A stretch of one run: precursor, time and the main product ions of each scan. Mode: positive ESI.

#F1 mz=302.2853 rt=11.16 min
103.1155 -- 37, 104.1196 -- 135, 131.1346 -- 56, 132.1288 -- 416, 150.1281 -- 39, 155.1893 -- 50, 158.1815 -- 32, 173.1411 -- 116, 183.1710 -- 204, 201.1802 -- 1000, 202.1819 -- 373, 207.2410 -- 46, 219.2015 -- 33, 220.2269 -- 41, 225.2256 -- 33, 228.2729 -- 90, 246.2791 -- 165, 285.2865 -- 811

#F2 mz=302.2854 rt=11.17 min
90.0740 -- 31, 103.1129 -- 42, 104.1130 -- 168, 115.1119 -- 32, 131.1418 -- 86, 132.1269 -- 456, 141.1341 -- 32, 150.1284 -- 43, 155.1561 -- 49, 158.1929 -- 50, 159.1469 -- 37, 173.1465 -- 114, 176.1391 -- 39, 183.1768 -- 200, 201.1989 -- 1000, 202.1655 -- 383, 219.1843 -- 36, 220.1866 -- 52, 228.2595 -- 81, 246.2922 -- 176, 285.2767 -- 544

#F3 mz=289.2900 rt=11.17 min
88.1190 -- 385, 102.1308 -- 193, 106.1333 -- 1000, 107.1180 -- 85

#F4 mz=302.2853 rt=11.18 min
90.0600 -- 31, 103.0972 -- 80, 104.1056 -- 225, 115.1045 -- 38, 131.1286 -- 160, 132.0871 -- 652, 141.1174 -- 38, 150.1138 -- 44, 155.1405 -- 44, 158.1363 -- 86, 173.1274 -- 127, 176.1608 -- 66, 183.1541 -- 220, 201.1393 -- 1000, 202.1319 -- 386, 220.2132 -- 52, 228.2440 -- 88, 240.2787 -- 31, 246.2630 -- 169, 285.2596 -- 365

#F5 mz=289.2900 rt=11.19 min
88.1248 -- 192, 102.1502 -- 102, 106.1346 -- 534, 107.1316 -- 48, 244.3643 -- 75, 270.3784 -- 1000, 271.3838 -- 250

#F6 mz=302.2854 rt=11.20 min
90.1022 -- 34, 103.1050 -- 97, 104.1024 -- 287, 115.0174 -- 46, 131.1200 -- 179, 132.0937 -- 799, 141.1684 -- 42, 150.0903 -- 72, 155.1774 -- 53, 158.1293 -- 100, 159.1645 -- 40, 173.1384 -- 120, 176.1445 -- 91, 183.1539 -- 208, 201.1586 -- 1000, 202.1590 -- 442, 220.2045 -- 55, 228.2462 -- 101, 246.2464 -- 136, 285.2126 -- 404

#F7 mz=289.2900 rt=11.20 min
88.1348 -- 183, 102.1405 -- 91, 106.1260 -- 475, 244.3470 -- 66, 270.3708 -- 1000, 271.3494 -- 150

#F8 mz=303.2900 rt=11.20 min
90.1203 -- 37, 103.1348 -- 136, 104.1231 -- 364, 132.1294 -- 1000, 133.0981 -- 114, 141.0960 -- 33, 150.1216 -- 76, 155.1443 -- 41, 158.1553 -- 152, 159.1518 -- 49, 173.1477 -- 101, 176.1588 -- 108, 183.1570 -- 177, 184.1484 -- 60, 201.1877 -- 783, 202.1333 -- 499, 203.1269 -- 70, 220.1667 -- 37, 228.2460 -- 65, 246.2455 -- 126, 247.2568 -- 33

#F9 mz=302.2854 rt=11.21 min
103.1038 -- 113, 104.0784 -- 301, 115.1511 -- 38, 131.1039 -- 227, 132.0998 -- 897, 141.1374 -- 40, 150.1044 -- 78, 155.0950 -- 46, 158.1504 -- 139, 173.1265 -- 127, 176.1528 -- 83, 183.1403 -- 200, 201.1659 -- 1000, 202.1620 -- 474, 219.2005 -- 32, 220.1897 -- 39, 228.2606 -- 88, 240.2586 -- 35, 246.2903 -- 181, 285.2738 -- 333

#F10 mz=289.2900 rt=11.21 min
107.1171 -- 1000, 119.1223 -- 38, 131.1153 -- 48, 188.2040 -- 54, 189.1357 -- 84, 202.1732 -- 122, 232.2896 -- 31, 243.2696 -- 44, 257.1705 -- 32

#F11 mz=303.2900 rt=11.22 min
131.1704 -- 262, 132.1495 -- 1000, 133.1366 -- 88, 141.1553 -- 35, 150.1438 -- 78, 155.1630 -- 49, 158.1869 -- 160, 159.1545 -- 45, 173.1626 -- 116, 176.1704 -- 115, 183.1797 -- 184, 184.1938 -- 51, 201.1802 -- 806, 202.1707 -- 459, 203.1604 -- 48, 220.2052 -- 42, 228.2721 -- 83, 246.2868 -- 147

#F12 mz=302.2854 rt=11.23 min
90.0527 -- 41, 103.0858 -- 104, 104.0932 -- 307, 115.1217 -- 36, 131.0969 -- 203, 132.0647 -- 880, 141.0994 -- 36, 150.1062 -- 84, 155.1109 -- 47, 158.1617 -- 128, 159.1512 -- 40, 173.1308 -- 116, 176.1099 -- 95, 183.1532 -- 220, 201.1089 -- 1000, 202.1484 -- 466, 219.2077 -- 35, 220.2154 -- 46, 228.2496 -- 98, 240.2230 -- 33, 246.2481 -- 182, 285.2542 -- 323

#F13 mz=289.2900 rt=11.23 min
88.1133 -- 448, 106.1387 -- 1000, 271.3208 -- 432

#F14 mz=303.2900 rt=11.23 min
90.0862 -- 39, 103.1164 -- 131, 104.1100 -- 357, 105.1187 -- 37, 116.1522 -- 32, 131.1440 -- 247, 132.0990 -- 1000, 133.0850 -- 131, 150.0978 -- 82, 155.1552 -- 35, 158.1188 -- 148, 159.1451 -- 51, 173.1188 -- 91, 176.1657 -- 115, 183.1263 -- 153, 184.1417 -- 63, 201.1615 -- 738, 202.1358 -- 499, 203.1365 -- 74, 220.1693 -- 34, 228.2032 -- 70, 246.2563 -- 117

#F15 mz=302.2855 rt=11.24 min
103.0781 -- 108, 104.0939 -- 277, 115.0901 -- 45, 131.0969 -- 211, 132.1037 -- 880, 141.0910 -- 40, 150.0788 -- 65, 155.1591 -- 56, 158.1439 -- 122, 159.2052 -- 43, 173.0959 -- 124, 176.1705 -- 92, 183.1255 -- 225, 201.1291 -- 1000, 202.1123 -- 435, 219.1987 -- 40, 220.2622 -- 45, 228.2241 -- 103, 246.2907 -- 187, 285.2345 -- 299

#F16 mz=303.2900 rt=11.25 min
131.1755 -- 259, 132.1409 -- 1000, 133.1090 -- 104, 141.1460 -- 36, 150.1336 -- 85, 155.1459 -- 34, 158.1628 -- 152, 159.1629 -- 55, 173.1507 -- 96, 176.1667 -- 109, 183.1793 -- 155, 184.1812 -- 49, 201.1750 -- 718, 202.1764 -- 450, 203.1801 -- 59, 220.1945 -- 31, 228.2483 -- 66, 246.2800 -- 124, 247.2894 -- 31

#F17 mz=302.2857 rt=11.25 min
90.0838 -- 37, 103.1234 -- 104, 104.0975 -- 288, 115.1028 -- 39, 131.1444 -- 196, 132.1096 -- 854, 141.1177 -- 33, 150.1238 -- 73, 155.1478 -- 47, 158.1519 -- 110, 159.1578 -- 37, 173.1543 -- 113, 176.1537 -- 96, 183.1885 -- 215, 201.1759 -- 1000, 202.1697 -- 399, 219.1719 -- 39, 228.2674 -- 113, 246.2959 -- 176, 284.2686 -- 45

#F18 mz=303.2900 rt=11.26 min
105.1288 -- 36, 132.1516 -- 1000, 133.1423 -- 118, 141.1518 -- 31, 150.1619 -- 81, 155.1805 -- 36, 158.1715 -- 148, 159.1760 -- 55, 173.2044 -- 90, 176.1865 -- 113, 183.1984 -- 166, 184.1946 -- 55, 201.1870 -- 730, 202.1808 -- 505, 203.1876 -- 66, 220.2311 -- 36, 228.2578 -- 68, 247.2947 -- 42

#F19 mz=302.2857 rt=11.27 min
103.0940 -- 111, 104.0841 -- 278, 115.0951 -- 39, 131.1513 -- 202, 132.1125 -- 884, 141.1402 -- 41, 150.1023 -- 70, 155.1603 -- 53, 158.1576 -- 155, 159.1718 -- 34, 173.1785 -- 124, 176.1713 -- 94, 183.1604 -- 232, 201.1623 -- 1000, 202.1739 -- 461, 219.1540 -- 45, 220.2108 -- 43, 228.2644 -- 91, 246.2846 -- 172, 285.2980 -- 246

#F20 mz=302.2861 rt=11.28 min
90.1145 -- 36, 103.1096 -- 114, 104.1024 -- 290, 115.1124 -- 41, 131.1111 -- 200, 132.1143 -- 851, 141.1425 -- 40, 150.1306 -- 62, 155.1982 -- 44, 158.1542 -- 141, 173.1349 -- 139, 176.1655 -- 80, 183.1424 -- 203, 201.1758 -- 1000, 202.1686 -- 402, 219.1999 -- 38, 220.1871 -- 34, 228.2176 -- 98, 246.2776 -- 165, 258.2794 -- 32, 284.2250 -- 35, 285.2489 -- 211

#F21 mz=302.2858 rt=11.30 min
90.0869 -- 35, 103.1251 -- 153, 104.1170 -- 316, 116.1429 -- 30, 131.1055 -- 253, 132.1325 -- 952, 141.1105 -- 39, 150.0959 -- 87, 155.1476 -- 55, 158.1479 -- 147, 173.1550 -- 121, 176.1313 -- 113, 183.1309 -- 250, 201.1510 -- 1000, 202.1372 -- 463, 219.0980 -- 31, 220.2007 -- 49, 228.2773 -- 102, 246.2782 -- 170, 285.2729 -- 175

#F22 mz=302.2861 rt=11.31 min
90.0698 -- 45, 103.0914 -- 120, 104.0854 -- 353, 115.0885 -- 39, 116.1533 -- 35, 131.1255 -- 258, 132.1129 -- 982, 150.1032 -- 92, 155.1429 -- 50, 158.1429 -- 142, 173.1101 -- 111, 176.1570 -- 123, 183.1383 -- 196, 201.1352 -- 1000, 202.1542 -- 464, 219.1127 -- 37, 220.2210 -- 58, 228.2470 -- 109, 246.2380 -- 183, 285.2683 -- 127

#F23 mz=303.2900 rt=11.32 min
103.1262 -- 140, 104.1435 -- 366, 131.1567 -- 260, 132.1477 -- 1000, 133.1364 -- 108, 150.1325 -- 74, 158.1757 -- 152, 159.1590 -- 51, 173.1662 -- 80, 176.1661 -- 125, 183.1695 -- 139, 184.1693 -- 50, 201.1620 -- 585, 202.1534 -- 383, 203.1601 -- 53, 228.2357 -- 53, 246.2911 -- 108, 247.2981 -- 32

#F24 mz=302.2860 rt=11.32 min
90.1048 -- 45, 103.1074 -- 151, 104.1017 -- 355, 115.0910 -- 32, 131.1084 -- 267, 132.1165 -- 1000, 150.1197 -- 89, 155.1305 -- 52, 158.1740 -- 162, 159.1057 -- 34, 170.2090 -- 37, 173.1497 -- 133, 176.1802 -- 120, 183.1949 -- 187, 201.1434 -- 928, 202.1588 -- 408, 220.1822 -- 43, 228.2621 -- 88, 246.2920 -- 167, 284.3395 -- 34, 285.2902 -- 84

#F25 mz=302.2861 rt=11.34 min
103.0948 -- 148, 104.0733 -- 335, 131.1035 -- 275, 132.0808 -- 1000, 150.1115 -- 87, 158.1328 -- 168, 159.1440 -- 37, 176.1701 -- 129, 183.1311 -- 175, 201.1319 -- 770, 202.1461 -- 397, 219.1668 -- 35, 220.2064 -- 40, 246.3108 -- 144, 258.2477 -- 33, 285.2946 -- 43

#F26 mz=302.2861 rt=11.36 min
103.1150 -- 151, 104.1067 -- 318, 131.1076 -- 260, 132.1128 -- 1000, 141.1467 -- 34, 150.1349 -- 79, 155.1522 -- 38, 158.1566 -- 165, 173.1067 -- 95, 176.1814 -- 132, 183.1713 -- 168, 201.1765 -- 774, 202.1711 -- 323, 220.2154 -- 40, 228.2579 -- 82, 246.2882 -- 123, 284.3540 -- 49

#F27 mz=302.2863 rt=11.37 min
90.1124 -- 30, 103.0832 -- 141, 104.0968 -- 314, 131.0897 -- 247, 132.0991 -- 1000, 141.1753 -- 34, 150.0891 -- 82, 155.0988 -- 38, 158.1396 -- 171, 170.2161 -- 32, 173.1349 -- 97, 176.0916 -- 118, 183.1106 -- 161, 201.1442 -- 691, 202.1527 -- 343, 214.1714 -- 39, 219.2086 -- 32, 220.1855 -- 32, 228.2523 -- 78, 246.2517 -- 125, 258.3014 -- 49, 285.3007 -- 32

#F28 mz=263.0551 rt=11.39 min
123.0776 -- 39, 135.1483 -- 32, 151.1188 -- 32, 173.0684 -- 37, 175.2111 -- 41, 179.0833 -- 30, 189.1433 -- 44, 201.2044 -- 34, 203.2227 -- 60, 205.1538 -- 65, 207.1262 -- 63, 217.1971 -- 124, 218.2379 -- 40, 219.1809 -- 111, 221.1108 -- 72, 231.1924 -- 132, 233.1651 -- 32, 235.0940 -- 114, 245.1346 -- 1000, 247.0515 -- 33

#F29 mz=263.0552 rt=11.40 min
123.1553 -- 34, 135.1404 -- 41, 147.1104 -- 31, 149.1829 -- 68, 151.1072 -- 57, 171.2153 -- 36, 173.1800 -- 34, 175.1641 -- 59, 179.0510 -- 31, 203.1445 -- 62, 207.0466 -- 106, 217.1731 -- 108, 218.1925 -- 36, 219.2190 -- 194, 220.1263 -- 52, 221.2696 -- 50, 231.1810 -- 144, 233.0475 -- 53, 235.1838 -- 153, 245.1532 -- 1000, 246.9251 -- 37, 248.1724 -- 35

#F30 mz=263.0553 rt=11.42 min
121.1505 -- 56, 126.1668 -- 105, 147.1680 -- 43, 163.1218 -- 44, 175.1723 -- 64, 177.0172 -- 47, 179.1123 -- 64, 189.1957 -- 53, 199.1582 -- 53, 203.1415 -- 89, 205.1454 -- 103, 207.1977 -- 152, 217.1959 -- 151, 218.1617 -- 65, 219.1181 -- 134, 221.1758 -- 67, 227.2531 -- 56, 231.1611 -- 161, 235.1311 -- 179, 245.2091 -- 1000, 247.0940 -- 59, 248.1435 -- 48

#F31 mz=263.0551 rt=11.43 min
121.1506 -- 78, 135.1547 -- 107, 137.0605 -- 59, 161.1863 -- 82, 171.1597 -- 70, 179.1193 -- 80, 185.1772 -- 69, 187.1090 -- 87, 189.1443 -- 80, 199.1590 -- 74, 203.2038 -- 109, 205.1348 -- 167, 207.1475 -- 180, 217.0724 -- 159, 219.1342 -- 192, 221.2522 -- 100, 231.1792 -- 211, 233.0973 -- 62, 235.1179 -- 154, 244.2313 -- 72, 245.1719 -- 1000, 247.0581 -- 137

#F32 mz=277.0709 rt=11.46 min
133.1359 -- 103, 135.1500 -- 110, 149.0315 -- 347, 161.1941 -- 84, 163.0994 -- 103, 175.1764 -- 96, 189.1003 -- 79, 203.1645 -- 136, 213.1595 -- 85, 215.1439 -- 82, 217.1570 -- 187, 219.2321 -- 112, 221.1404 -- 224, 231.2785 -- 308, 232.2000 -- 113, 233.1349 -- 166, 235.1364 -- 233, 241.2862 -- 182, 245.1090 -- 363, 249.1695 -- 203, 259.2038 -- 1000, 261.1705 -- 169

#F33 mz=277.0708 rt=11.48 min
149.1344 -- 247, 151.0450 -- 96, 163.1967 -- 81, 165.1171 -- 110, 171.1248 -- 79, 203.0750 -- 156, 205.0857 -- 78, 215.2143 -- 124, 217.1569 -- 199, 219.2453 -- 104, 221.1849 -- 278, 231.1849 -- 333, 232.2296 -- 84, 233.1474 -- 172, 235.2072 -- 288, 241.2702 -- 187, 245.2135 -- 331, 247.1192 -- 80, 249.2758 -- 98, 258.2141 -- 77, 259.2205 -- 1000, 261.1248 -- 81

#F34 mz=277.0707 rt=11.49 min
133.1524 -- 115, 147.0635 -- 73, 149.1160 -- 191, 161.1381 -- 96, 163.1308 -- 73, 165.1591 -- 131, 189.2116 -- 96, 201.2284 -- 92, 203.1597 -- 150, 207.1656 -- 76, 215.1238 -- 81, 217.1826 -- 224, 221.2342 -- 174, 231.1965 -- 351, 233.1737 -- 156, 235.2438 -- 207, 241.2353 -- 195, 245.2293 -- 261, 247.1280 -- 98, 249.2567 -- 141, 259.2765 -- 1000, 261.1743 -- 75

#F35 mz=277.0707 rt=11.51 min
121.0721 -- 69, 133.1303 -- 68, 135.1338 -- 117, 149.0775 -- 256, 151.1182 -- 113, 161.1234 -- 87, 163.0934 -- 152, 165.1773 -- 153, 179.1565 -- 79, 193.0716 -- 83, 203.1157 -- 127, 207.2028 -- 88, 217.1972 -- 170, 221.1375 -- 209, 231.1375 -- 230, 232.2224 -- 89, 233.1313 -- 231, 241.2931 -- 204, 245.1900 -- 175, 249.2451 -- 119, 259.2379 -- 1000, 261.1819 -- 119

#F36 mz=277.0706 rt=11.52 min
121.1066 -- 81, 133.1088 -- 80, 149.1072 -- 172, 151.1395 -- 95, 161.1876 -- 109, 163.1698 -- 84, 165.1360 -- 106, 175.1183 -- 76, 203.0825 -- 92, 207.0752 -- 88, 217.1485 -- 185, 219.1140 -- 105, 221.1328 -- 196, 231.1666 -- 222, 233.1278 -- 159, 235.1405 -- 144, 241.1828 -- 159, 245.1008 -- 292, 249.2390 -- 81, 258.2616 -- 65, 259.2353 -- 1000, 261.1923 -- 99

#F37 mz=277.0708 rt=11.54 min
121.1222 -- 70, 133.1092 -- 62, 149.0223 -- 216, 151.1037 -- 98, 163.1136 -- 146, 165.1579 -- 112, 177.1022 -- 76, 193.1783 -- 61, 202.9660 -- 69, 207.2172 -- 120, 217.2230 -- 156, 219.1732 -- 69, 221.1888 -- 190, 231.2029 -- 295, 233.2176 -- 153, 234.1836 -- 81, 235.2432 -- 92, 241.2741 -- 219, 245.1503 -- 216, 249.1966 -- 92, 259.2087 -- 1000, 261.1128 -- 87

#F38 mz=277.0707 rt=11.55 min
121.1054 -- 72, 133.0691 -- 122, 147.1891 -- 71, 149.0826 -- 206, 161.2062 -- 92, 163.2045 -- 135, 165.1117 -- 116, 203.1838 -- 87, 205.1384 -- 74, 207.1794 -- 100, 215.1714 -- 76, 217.1864 -- 219, 221.1004 -- 142, 231.2145 -- 259, 232.0829 -- 79, 233.0813 -- 157, 235.2059 -- 146, 241.3015 -- 175, 245.1429 -- 345, 249.1972 -- 108, 259.2722 -- 1000, 261.1123 -- 73

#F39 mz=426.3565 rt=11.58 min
135.1124 -- 71, 149.1161 -- 76, 157.0481 -- 115, 163.1484 -- 81, 167.1593 -- 84, 177.1451 -- 61, 181.1518 -- 86, 191.1649 -- 65, 195.1314 -- 75, 227.1621 -- 110, 241.1753 -- 173, 247.2922 -- 316, 255.2188 -- 256, 265.3239 -- 492, 269.2223 -- 308, 283.2335 -- 359, 297.2744 -- 322, 311.2954 -- 279, 313.3909 -- 80, 325.3220 -- 96, 358.4183 -- 133, 367.3437 -- 1000

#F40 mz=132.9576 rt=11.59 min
87.0364 -- 88, 88.0275 -- 44, 88.9409 -- 914, 91.0716 -- 45, 100.9920 -- 1000, 105.0447 -- 279, 119.0698 -- 32

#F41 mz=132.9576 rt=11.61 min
87.0224 -- 89, 88.9582 -- 858, 101.0355 -- 1000, 105.0979 -- 259

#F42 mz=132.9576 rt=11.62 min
87.1063 -- 76, 88.0620 -- 47, 89.0228 -- 1000, 101.0510 -- 961

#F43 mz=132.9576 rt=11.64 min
87.0529 -- 118, 88.0717 -- 30, 88.9797 -- 876, 91.1117 -- 55, 101.0044 -- 1000, 105.0638 -- 218, 119.1093 -- 40

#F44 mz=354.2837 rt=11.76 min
103.1033 -- 1000, 175.0985 -- 851, 337.3347 -- 209

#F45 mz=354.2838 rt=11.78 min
103.1122 -- 1000, 175.0658 -- 826, 337.2321 -- 276

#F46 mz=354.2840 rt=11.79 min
103.1383 -- 1000, 175.1219 -- 895, 337.2460 -- 276

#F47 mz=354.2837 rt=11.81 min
103.1304 -- 1000, 175.1288 -- 880, 337.2742 -- 263

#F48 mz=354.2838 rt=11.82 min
103.0962 -- 1000, 175.1162 -- 842, 337.3157 -- 244

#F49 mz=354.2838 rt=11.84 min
103.1054 -- 1000, 175.0821 -- 865, 337.3299 -- 235

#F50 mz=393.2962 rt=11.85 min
281.2549 -- 1000, 295.3683 -- 45, 361.3270 -- 30, 375.3287 -- 65

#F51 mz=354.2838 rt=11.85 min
175.1419 -- 1000, 337.2853 -- 317

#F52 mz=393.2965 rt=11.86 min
281.2049 -- 1000, 294.3688 -- 115, 295.3610 -- 50, 347.2239 -- 35, 361.3524 -- 38, 375.3345 -- 83

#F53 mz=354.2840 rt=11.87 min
103.0999 -- 1000, 175.0930 -- 855, 336.6912 -- 41, 337.3209 -- 218

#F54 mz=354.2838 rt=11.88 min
103.0831 -- 1000, 175.0567 -- 888, 337.3038 -- 214

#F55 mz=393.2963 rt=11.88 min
281.2303 -- 1000, 347.1235 -- 54, 361.3534 -- 41, 375.3996 -- 84

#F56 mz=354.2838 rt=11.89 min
103.0923 -- 1000, 175.1263 -- 899, 337.2268 -- 266

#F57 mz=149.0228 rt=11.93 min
93.1271 -- 170, 107.0994 -- 90, 116.9820 -- 1000, 118.9600 -- 156, 121.0608 -- 953, 122.1621 -- 34, 131.1558 -- 80

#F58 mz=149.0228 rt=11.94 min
85.0116 -- 36, 117.0106 -- 1000, 118.9739 -- 141, 121.0734 -- 814, 122.1014 -- 61, 131.1648 -- 120, 135.1559 -- 34

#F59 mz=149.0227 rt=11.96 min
84.9833 -- 49, 93.0963 -- 177, 116.9763 -- 894, 118.9873 -- 215, 121.0162 -- 1000, 122.1234 -- 35, 131.1438 -- 97

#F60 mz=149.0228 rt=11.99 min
85.0594 -- 59, 105.0267 -- 32, 107.1440 -- 125, 117.0188 -- 1000, 119.0012 -- 135, 121.0744 -- 732, 134.9458 -- 34

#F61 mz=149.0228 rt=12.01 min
85.0220 -- 53, 93.1198 -- 149, 116.9934 -- 1000, 118.9545 -- 240, 121.1080 -- 789, 122.0031 -- 31, 131.1145 -- 61

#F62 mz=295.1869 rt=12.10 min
183.0651 -- 473, 211.2474 -- 36, 222.9899 -- 54, 225.2444 -- 31, 232.8881 -- 1000, 234.0550 -- 33, 235.1995 -- 35, 238.2679 -- 57, 245.2765 -- 55, 251.1974 -- 79, 252.2827 -- 67, 253.2504 -- 49, 254.2927 -- 30, 259.2936 -- 39, 263.2630 -- 267, 264.2347 -- 77, 265.1668 -- 128, 267.2221 -- 58, 277.2772 -- 433, 277.8936 -- 34, 279.2481 -- 52, 280.2507 -- 57

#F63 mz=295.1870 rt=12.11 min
163.2068 -- 52, 171.1548 -- 37, 179.2003 -- 35, 183.0471 -- 978, 211.2025 -- 39, 219.0233 -- 44, 221.1615 -- 39, 223.1600 -- 43, 232.8736 -- 1000, 233.9445 -- 69, 238.2039 -- 40, 249.2670 -- 64, 250.2453 -- 65, 251.1090 -- 96, 252.2505 -- 57, 253.2144 -- 42, 254.2884 -- 49, 262.2505 -- 78, 263.2181 -- 358, 265.2250 -- 221, 267.2517 -- 66, 277.2781 -- 496

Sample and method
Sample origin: Homo sapiens
MS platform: LTQ Orbitrap Velos (Thermo Scientific)
Study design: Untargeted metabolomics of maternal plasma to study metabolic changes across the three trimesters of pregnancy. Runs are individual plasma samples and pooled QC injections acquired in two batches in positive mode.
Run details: material: maternal plasma
Dataset: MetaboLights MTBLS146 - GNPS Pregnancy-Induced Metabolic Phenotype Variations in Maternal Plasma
